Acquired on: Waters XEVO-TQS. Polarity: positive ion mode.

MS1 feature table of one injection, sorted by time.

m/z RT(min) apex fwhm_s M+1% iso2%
498.996 13.38 2.6e6 8 - -
497.908 13.40 7.1e6 105 - -
120.534 13.40 6.4e6 58 - -
138.647 13.40 4.9e6 59 - -
301.028 13.40 3.8e6 38 - -
554.872 13.40 3.6e6 10 - -
498.164 13.42 7.9e6 176 - -
139.223 13.42 5.9e6 58 - -
96.724 13.42 3.4e6 8 - -
173.978 13.42 2.8e6 13 - -
139.159 13.43 4.4e6 37 - -
56.144 13.43 4.1e6 5 - -
279.394 13.43 3.4e6 13 - -
306.021 13.43 3.2e6 8 - -
118.934 13.43 2.8e6 9 - -
284.451 13.43 2.5e6 7 - -
498.676 13.45 4.0e6 17 - -
89.171 13.45 3.9e6 17 - -
373.738 13.45 3.8e6 15 - -
99.924 13.45 3.5e6 38 - -
82.963 13.45 3.5e6 24 - -
325.286 13.45 3.0e6 13 - -
56.080 13.45 2.9e6 9 - -
638.975 13.45 2.4e6 8 - -
138.903 13.47 4.5e6 99 - -
180.826 13.47 4.3e6 37 - -
88.979 13.47 3.7e6 21 - -
300.964 13.47 3.7e6 14 - -
176.730 13.47 3.7e6 9 - -
82.771 13.47 3.6e6 9 - -
182.491 13.47 3.5e6 9 - -
177.306 13.47 3.0e6 14 - -
176.794 13.47 2.5e6 7 - -
498.420 13.48 5.9e6 140 - -
96.980 13.48 4.2e6 89 - -
176.858 13.48 3.7e6 22 - -
497.268 13.48 3.5e6 10 - -
559.225 13.48 3.2e6 6 - -
148.376 13.50 8.4e6 40 - -
152.600 13.50 6.9e6 45 - -
152.664 13.50 6.4e6 89 - -
138.711 13.50 5.7e6 70 - -
138.775 13.50 5.0e6 59 - -
173.914 13.50 3.9e6 7 - -
150.168 13.50 3.8e6 32 - -
132.631 13.50 3.7e6 18 - -
177.050 13.50 3.5e6 34 - -
499.316 13.50 3.0e6 14 - -
554.936 13.50 3.0e6 14 - -
99.988 13.52 3.2e6 13 - -
499.188 13.52 3.0e6 15 - -
213.981 13.52 2.9e6 4 - -
108.949 13.52 2.6e6 9 - -
153.048 13.53 8.4e6 77 - -
153.240 13.53 7.2e6 76 - -
324.966 13.53 4.4e6 9 - -
539.767 13.53 3.9e6 29 - -
181.275 13.53 3.7e6 42 - -
540.727 13.53 3.6e6 23 - -
284.003 13.53 3.2e6 8 - -
497.780 13.55 6.2e6 123 - -
301.092 13.55 6.2e6 47 - -
300.772 13.55 4.3e6 39 - -
182.427 13.55 4.3e6 29 - -
82.835 13.55 4.3e6 46 - -
96.916 13.55 3.8e6 28 - -
82.899 13.55 3.3e6 45 - -
564.537 13.55 3.2e6 11 - -
99.732 13.55 3.1e6 11 - -
152.792 13.57 8.2e6 89 - -
576.890 13.57 6.5e6 105 - -
139.095 13.57 4.8e6 84 - -
64.913 13.57 4.3e6 8 - -
284.259 13.57 3.8e6 18 - -
100.244 13.57 3.6e6 6 - -
55.888 13.57 3.4e6 9 - -
564.345 13.57 3.3e6 10 - -
559.097 13.57 2.9e6 13 - -
284.387 13.57 2.6e6 4 - -
88.723 13.57 2.5e6 8 - -
153.304 13.58 6.1e6 64 - -
576.954 13.58 6.1e6 101 - -
99.860 13.58 4.4e6 16 - -
499.124 13.58 3.7e6 18 - -
89.043 13.58 3.6e6 10 - -
540.663 13.58 2.8e6 10 - -
809.933 13.58 2.7e6 9 - -
240.351 13.60 5.3e6 26 - -
427.630 13.60 4.2e6 25 - -
427.758 13.60 3.8e6 9 - -
240.479 13.60 3.7e6 15 - -
88.851 13.60 3.4e6 55 - -
283.747 13.60 3.1e6 18 - -
478.898 13.60 2.8e6 10 - -
497.972 13.62 8.3e6 100 - -
96.852 13.62 3.8e6 37 - -
180.762 13.62 3.8e6 34 - -
498.868 13.62 3.7e6 19 - -
324.710 13.62 3.6e6 8 - -
82.579 13.62 3.4e6 9 - -
58.129 13.62 2.7e6 15 - -
305.956 13.62 2.6e6 8 - -
575.674 13.63 6.6e6 109 - -
497.844 13.63 6.6e6 124 - -
240.415 13.63 6.4e6 17 - -
498.548 13.63 5.9e6 68 - -
139.159 13.63 4.2e6 30 - -
149.720 13.63 3.9e6 20 - -
564.217 13.63 3.7e6 8 - -
325.222 13.63 3.4e6 24 - -
577.658 13.63 3.3e6 9 - -
55.696 13.63 3.1e6 10 - -
83.219 13.63 2.9e6 6 - -
239.967 13.65 8.0e6 18 - -
239.839 13.65 7.7e6 21 - -
240.031 13.65 7.3e6 24 - -
121.302 13.65 5.4e6 57 - -
153.368 13.65 5.0e6 41 - -
132.567 13.65 3.9e6 11 - -
810.061 13.65 3.7e6 13 - -
55.760 13.65 3.3e6 22 - -
428.142 13.65 2.8e6 8 - -
240.095 13.67 8.3e6 23 - -
240.223 13.67 7.1e6 23 - -
239.775 13.67 5.7e6 31 - -
167.385 13.67 5.1e6 51 - -
578.106 13.67 3.7e6 7 - -
332.199 13.67 3.5e6 8 - -
293.091 13.67 3.5e6 7 - -
103.060 13.67 3.3e6 13 - -
639.295 13.67 2.8e6 7 - -
239.711 13.68 6.8e6 20 - -
577.210 13.68 5.7e6 107 - -
55.824 13.68 4.4e6 17 - -
95.060 13.68 3.1e6 7 - -
577.914 13.68 3.0e6 10 - -
577.018 13.70 6.4e6 101 - -
214.173 13.70 3.6e6 31 - -
478.962 13.70 3.2e6 15 - -
498.996 13.70 3.0e6 16 - -
554.744 13.72 5.1e6 56 - -
239.647 13.72 4.8e6 22 - -
496.564 13.72 4.5e6 29 - -
325.286 13.72 4.4e6 16 - -
88.915 13.72 4.4e6 31 - -
97.172 13.72 4.3e6 36 - -
146.712 13.72 3.2e6 15 - -
564.729 13.72 3.1e6 28 - -
240.159 13.73 7.4e6 26 - -
240.287 13.73 6.9e6 23 - -
239.903 13.73 6.6e6 21 - -
300.900 13.73 3.9e6 11 - -
324.902 13.73 3.8e6 39 - -
96.724 13.73 3.7e6 10 - -
146.648 13.73 3.2e6 12 - -
564.793 13.73 3.0e6 9 - -
400.172 13.73 2.9e6 10 - -
103.188 13.73 2.6e6 9 - -
338.855 13.75 7.9e6 91 - -
338.599 13.75 6.0e6 88 - -
540.023 13.75 4.6e6 74 - -
124.630 13.75 3.6e6 21 - -
152.536 13.77 4.9e6 55 - -
301.156 13.77 4.3e6 10 - -
88.723 13.77 4.1e6 6 - -
56.144 13.77 4.0e6 21 - -
540.727 13.77 3.9e6 7 - -
180.954 13.77 3.9e6 15 - -
325.414 13.77 3.7e6 9 - -
554.808 13.77 3.6e6 11 - -
324.646 13.77 3.3e6 28 - -
312.933 13.77 2.9e6 17 - -
577.274 13.79 7.1e6 55 - -
554.872 13.79 4.0e6 13 - -
496.692 13.79 3.9e6 14 - -
332.455 13.79 3.7e6 14 - -
399.980 13.79 3.7e6 18 - -
139.351 13.79 2.6e6 11 - -
338.791 13.80 8.6e6 60 - -
563.833 13.80 5.3e6 23 - -
539.959 13.80 4.7e6 119 - -
180.890 13.80 4.3e6 48 - -
133.271 13.80 4.2e6 19 - -
82.771 13.80 3.7e6 7 - -
300.964 13.80 3.4e6 13 - -
577.786 13.80 3.3e6 7 - -
118.934 13.80 3.1e6 8 - -
324.774 13.80 3.0e6 10 - -
97.236 13.80 2.8e6 7 - -
399.788 13.80 2.4e6 7 - -
338.919 13.82 7.8e6 76 - -
576.570 13.82 7.2e6 143 - -
498.484 13.82 5.6e6 101 - -
497.716 13.82 5.4e6 131 - -
56.016 13.82 4.1e6 29 - -
194.780 13.82 4.0e6 8 - -
176.922 13.82 3.6e6 54 - -
577.594 13.82 3.5e6 23 - -
428.142 13.82 3.4e6 9 - -
498.612 13.82 3.3e6 41 - -
149.848 13.82 3.3e6 13 - -
214.429 13.82 3.2e6 6 - -
338.727 13.84 6.9e6 94 - -
324.838 13.84 4.2e6 32 - -
331.751 13.84 2.8e6 7 - -
83.091 13.85 4.6e6 40 - -
147.096 13.85 3.6e6 10 - -
181.018 13.85 3.5e6 6 - -
539.895 13.87 4.8e6 50 - -
498.676 13.87 4.5e6 12 - -
56.080 13.87 4.4e6 37 - -
132.823 13.87 4.1e6 21 - -
83.155 13.87 3.4e6 21 - -
540.855 13.87 3.2e6 6 - -
577.466 13.89 4.5e6 74 - -
577.530 13.89 3.8e6 22 - -
89.107 13.89 3.6e6 24 - -
339.239 13.90 6.7e6 87 - -
563.641 13.90 5.8e6 115 - -
214.365 13.90 4.8e6 22 - -
313.381 13.90 4.2e6 10 - -
427.758 13.90 4.2e6 5 - -
312.805 13.90 3.9e6 12 - -
499.060 13.90 3.4e6 33 - -
278.434 13.90 3.1e6 4 - -
209.117 13.90 2.8e6 5 - -
498.100 13.92 7.3e6 194 - -
498.292 13.92 7.2e6 125 - -
325.094 13.92 5.2e6 48 - -
577.402 13.92 4.9e6 89 - -
338.535 13.92 4.7e6 77 - -
498.996 13.92 4.4e6 6 - -
498.868 13.92 4.0e6 12 - -
426.670 13.92 3.8e6 14 - -
146.776 13.92 3.6e6 8 - -
478.962 13.92 3.5e6 14 - -
176.858 13.92 3.1e6 6 - -
498.804 13.92 3.1e6 9 - -
339.175 13.94 7.1e6 77 - -
339.367 13.94 5.6e6 60 - -
177.050 13.94 4.1e6 16 - -
82.579 13.94 3.2e6 9 - -
576.698 13.95 6.0e6 109 - -
292.771 13.95 4.4e6 37 - -
151.768 13.95 3.6e6 13 - -
339.431 13.95 3.5e6 11 - -
564.473 13.95 3.1e6 6 - -
339.047 13.97 8.6e6 65 - -
400.108 13.97 5.2e6 29 - -
312.869 13.97 4.2e6 17 - -
151.832 13.97 4.0e6 5 - -
181.082 13.97 3.6e6 11 - -
55.888 13.97 3.4e6 15 - -
146.840 13.97 3.2e6 6 - -
110.549 13.99 4.5e6 11 - -
177.242 13.99 3.9e6 15 - -
97.108 13.99 3.8e6 14 - -
132.567 13.99 3.6e6 11 - -
554.936 13.99 3.5e6 8 - -
176.666 13.99 3.4e6 9 - -
96.724 13.99 3.3e6 8 - -
577.722 13.99 3.1e6 12 - -
292.963 14.00 4.7e6 43 - -
427.822 14.00 4.1e6 5 - -
81.042 14.00 4.0e6 26 - -
540.663 14.00 3.7e6 11 - -
400.044 14.00 3.2e6 13 - -
577.146 14.02 6.8e6 95 - -
339.303 14.02 6.2e6 73 - -
496.436 14.02 6.2e6 114 - -
194.908 14.02 5.8e6 8 - -
177.178 14.02 3.9e6 25 - -
578.234 14.02 3.5e6 10 - -
400.364 14.02 3.5e6 6 - -
479.154 14.02 3.0e6 9 - -
400.428 14.02 2.7e6 9 - -
576.826 14.04 7.5e6 71 - -
498.932 14.04 3.7e6 13 - -
564.793 14.04 3.7e6 8 - -
80.978 14.04 3.6e6 8 - -
539.831 14.04 3.5e6 16 - -
88.659 14.04 3.4e6 10 - -
577.338 14.05 5.7e6 118 - -
125.014 14.05 4.8e6 60 - -
181.211 14.05 4.5e6 9 - -
125.270 14.05 4.4e6 6 - -
564.665 14.05 4.2e6 27 - -
194.972 14.05 3.6e6 17 - -
181.018 14.05 3.6e6 10 - -
373.674 14.05 3.3e6 7 - -
82.963 14.07 5.1e6 27 - -
82.835 14.07 4.6e6 55 - -
125.142 14.07 4.6e6 54 - -
540.471 14.07 4.6e6 21 - -
532.599 14.07 3.7e6 10 - -
293.284 14.07 3.7e6 24 - -
80.722 14.07 3.6e6 8 - -
225.310 14.07 3.4e6 19 - -
118.934 14.07 3.0e6 8 - -
338.983 14.09 8.6e6 95 - -
119.126 14.09 4.7e6 6 - -
479.026 14.09 4.2e6 8 - -
80.850 14.09 3.5e6 16 - -
563.705 14.10 5.2e6 51 - -
554.680 14.10 4.8e6 59 - -
224.542 14.10 4.7e6 10 - -
427.694 14.10 4.5e6 16 - -
94.804 14.10 4.0e6 4 - -
324.710 14.10 4.0e6 10 - -
195.228 14.10 3.9e6 19 - -
147.160 14.10 3.4e6 15 - -
354.856 14.10 3.3e6 6 - -
109.205 14.10 3.3e6 13 - -
577.082 14.12 7.2e6 46 - -
58.449 14.12 4.3e6 14 - -
331.751 14.12 3.8e6 6 - -
325.030 14.14 4.4e6 35 - -
531.639 14.14 4.2e6 19 - -
564.729 14.14 4.1e6 7 - -
540.023 14.14 3.8e6 12 - -
532.791 14.14 3.6e6 9 - -
399.788 14.14 3.2e6 10 - -
213.789 14.14 3.0e6 11 - -
133.271 14.15 4.9e6 13 - -
55.824 14.15 4.2e6 18 - -
88.915 14.15 3.8e6 26 - -
278.434 14.15 3.2e6 12 - -
496.628 14.15 3.2e6 21 - -
80.978 14.15 2.8e6 8 - -
338.663 14.17 7.3e6 93 - -
214.429 14.17 4.8e6 17 - -
82.899 14.17 3.8e6 22 - -
56.208 14.17 3.6e6 6 - -
499.124 14.17 3.4e6 17 - -
97.108 14.17 3.4e6 4 - -
576.506 14.19 8.6e6 110 - -
498.228 14.19 8.1e6 132 - -
622.462 14.19 7.4e6 23 - -
622.590 14.19 5.7e6 18 - -
176.730 14.19 4.3e6 26 - -
564.345 14.19 4.0e6 16 - -
498.996 14.19 3.9e6 19 - -
498.932 14.19 3.7e6 4 - -
96.852 14.19 3.2e6 7 - -
82.643 14.19 3.0e6 7 - -
395.116 14.20 8.6e6 112 - -
111.317 14.20 4.5e6 46 - -
293.219 14.20 4.4e6 38 - -
97.172 14.20 4.4e6 7 - -
89.171 14.20 4.1e6 11 - -
427.758 14.20 3.8e6 7 - -
292.707 14.20 3.7e6 33 - -
280.098 14.20 3.4e6 9 - -
622.526 14.22 7.9e6 18 - -
621.694 14.22 6.6e6 22 - -
622.782 14.22 5.4e6 25 - -
622.974 14.22 5.3e6 11 - -
622.718 14.22 5.2e6 20 - -
622.910 14.22 5.0e6 12 - -
623.230 14.22 5.0e6 7 - -
539.959 14.22 5.0e6 37 - -
623.166 14.22 4.5e6 13 - -
138.903 14.22 3.8e6 9 - -
623.294 14.22 3.8e6 10 - -
553.080 14.22 3.7e6 8 - -
339.111 14.24 7.2e6 87 - -
576.634 14.24 7.2e6 92 - -
279.394 14.24 5.9e6 33 - -
395.436 14.24 4.1e6 14 - -
331.687 14.24 4.1e6 6 - -
428.014 14.24 3.5e6 4 - -
499.060 14.24 3.1e6 13 - -
540.343 14.25 6.6e6 61 - -
622.846 14.25 5.2e6 18 - -
623.038 14.25 5.1e6 15 - -
623.102 14.25 4.2e6 12 - -
325.222 14.25 4.0e6 9 - -
623.358 14.25 3.6e6 18 - -
400.428 14.25 3.6e6 7 - -
95.060 14.25 3.2e6 8 - -
621.758 14.27 9.0e6 16 - -
97.044 14.29 4.5e6 40 - -
88.723 14.29 4.5e6 27 - -
55.888 14.29 4.1e6 12 - -
195.100 14.29 4.1e6 27 - -
96.916 14.29 3.9e6 21 - -
180.890 14.29 3.5e6 8 - -
224.990 14.30 6.9e6 48 - -
622.654 14.30 6.2e6 12 - -
96.980 14.30 4.3e6 16 - -
339.367 14.30 3.7e6 11 - -
94.996 14.30 3.6e6 6 - -
94.932 14.30 3.3e6 5 - -
540.279 14.32 7.0e6 18 - -
753.864 14.32 4.5e6 5 - -
118.998 14.32 4.5e6 12 - -
563.769 14.32 4.2e6 27 - -
400.300 14.32 4.2e6 12 - -
399.788 14.32 4.1e6 7 - -
293.347 14.32 3.6e6 14 - -
